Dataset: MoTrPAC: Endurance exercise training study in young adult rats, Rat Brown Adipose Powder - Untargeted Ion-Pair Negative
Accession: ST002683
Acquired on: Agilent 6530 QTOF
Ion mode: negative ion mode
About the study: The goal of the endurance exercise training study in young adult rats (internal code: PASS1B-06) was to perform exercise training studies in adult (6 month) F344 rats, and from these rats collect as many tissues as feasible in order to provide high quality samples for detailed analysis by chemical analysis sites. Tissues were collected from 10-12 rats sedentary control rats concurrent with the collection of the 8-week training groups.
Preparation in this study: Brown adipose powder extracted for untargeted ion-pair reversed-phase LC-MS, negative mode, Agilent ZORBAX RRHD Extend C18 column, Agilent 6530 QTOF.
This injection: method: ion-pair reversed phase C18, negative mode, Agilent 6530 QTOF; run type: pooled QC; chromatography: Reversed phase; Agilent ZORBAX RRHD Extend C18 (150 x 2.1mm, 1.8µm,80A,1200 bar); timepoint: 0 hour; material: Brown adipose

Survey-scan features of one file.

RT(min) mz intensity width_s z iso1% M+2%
7.53 464.992 6.0e3 21 - - -
7.53 339.002 5.7e3 4 - - -
7.53 452.996 5.4e3 11 - - -
7.53 466.990 5.2e3 6 - - -
7.53 108.992 4.7e3 4 - - -
7.53 184.978 3.8e3 6 - - -
7.53 85.029 3.6e3 4 - - -
7.53 272.996 3.6e3 13 - - -
7.53 552.973 3.4e3 7 - - -
7.53 568.976 3.3e3 8 - - -
7.53 288.987 3.2e3 7 - - -
7.53 606.978 2.6e3 23 - - -
7.53 206.982 2.6e3 6 - - -
7.53 1024.006 2.5e3 4 - - -
7.53 163.000 2.5e3 5 - - -
7.53 472.960 2.3e3 11 - - -
7.53 266.982 2.1e3 6 - - -
7.53 570.968 2.1e3 10 - - -
7.53 650.962 2.0e3 11 - - -
7.53 195.027 1.9e3 5 - - -
7.55 355.001 7.7e3 8 - - -
7.55 197.008 7.3e3 6 - - -
7.55 213.003 5.3e3 6 - - -
7.55 431.017 4.3e3 9 - - -
7.55 508.981 3.8e3 16 1 38 -
7.55 426.981 3.7e3 17 - - -
7.55 432.114 3.6e3 7 - - -
7.55 344.979 3.4e3 10 - - -
7.55 218.989 3.2e3 7 - - -
7.55 323.002 3.1e3 5 - - -
7.55 405.003 3.1e3 5 - - -
7.55 574.982 3.1e3 5 - - -
7.55 361.011 3.1e3 9 - - -
7.55 576.977 2.9e3 6 - - -
7.55 443.013 2.9e3 11 - - -
7.55 412.972 2.9e3 6 - - -
7.55 542.978 2.4e3 14 - - -
7.55 666.960 1.9e3 10 - - -
7.55 396.982 1.9e3 10 - - -
7.57 327.002 8.0e3 13 - - -
7.57 245.000 7.7e3 13 - - -
7.57 333.018 4.6e3 13 - - -
7.57 313.990 2.8e3 10 - - -
7.57 366.957 2.7e3 14 - - -
7.57 512.972 2.4e3 9 - - -
7.57 251.016 2.3e3 10 - - -
7.57 560.990 1.9e3 4 - - -
7.58 409.004 7.8e3 13 - - -
7.58 415.020 6.3e3 13 - - -
7.58 173.014 3.9e3 54 - - -
7.58 532.992 3.8e3 9 - - -
7.58 497.002 3.4e3 12 - - -
7.58 435.087 2.6e3 5 - - -
7.58 560.950 2.2e3 19 - - -
7.60 311.016 4.1e3 7 - - -
7.60 119.036 2.5e3 22 - - -
7.60 484.977 2.5e3 18 - - -
7.60 254.966 1.9e3 22 - - -
7.62 372.171 6.8e3 15 - - -
7.62 464.015 3.2e3 14 - - -
7.62 481.986 2.3e3 27 - - -
7.62 492.942 2.2e3 22 - - -
7.62 199.024 2.2e3 5 - - -
7.62 128.951 2.0e3 26 - - -
7.62 302.990 2.0e3 25 - - -
7.62 325.015 2.0e3 20 - - -
7.63 117.929 3.6e3 15 - - -
7.63 142.021 2.5e3 28 - - -
7.63 704.977 2.3e3 28 - - -
7.63 459.972 2.1e3 11 - - -
7.63 296.901 2.1e3 12 - - -
7.63 175.964 1.9e3 53 - - -
7.65 522.971 5.7e3 16 - - -
7.65 482.989 4.6e3 8 - - -
7.65 511.018 4.5e3 11 - - -
7.65 185.044 3.8e3 15 - - -
7.65 292.990 3.3e3 5 - - -
7.65 310.203 3.0e3 54 - - -
7.65 582.966 2.6e3 8 - - -
7.65 282.960 2.5e3 17 - - -
7.65 359.030 2.5e3 14 - - -
7.65 549.027 2.5e3 8 - - -
7.65 441.033 2.2e3 12 - - -
7.65 127.002 2.2e3 6 - - -
7.65 616.937 2.2e3 8 - - -
7.65 377.966 2.1e3 27 - - -
7.65 547.988 1.9e3 14 - - -
7.66 456.996 7.0e3 57 - - -
7.66 454.174 6.8e3 14 - - -
7.66 378.188 5.5e3 13 - - -
7.66 390.144 5.0e3 22 - - -
7.66 460.191 3.2e3 13 - - -
7.66 572.989 2.7e3 14 - - -
7.66 399.985 2.6e3 14 - - -
7.66 582.960 2.4e3 13 - - -
7.66 296.903 2.4e3 10 - - -
7.66 578.165 2.2e3 12 - - -
7.66 722.948 2.1e3 26 - - -
7.66 238.971 2.1e3 58 - - -
7.66 277.030 2.0e3 26 - - -
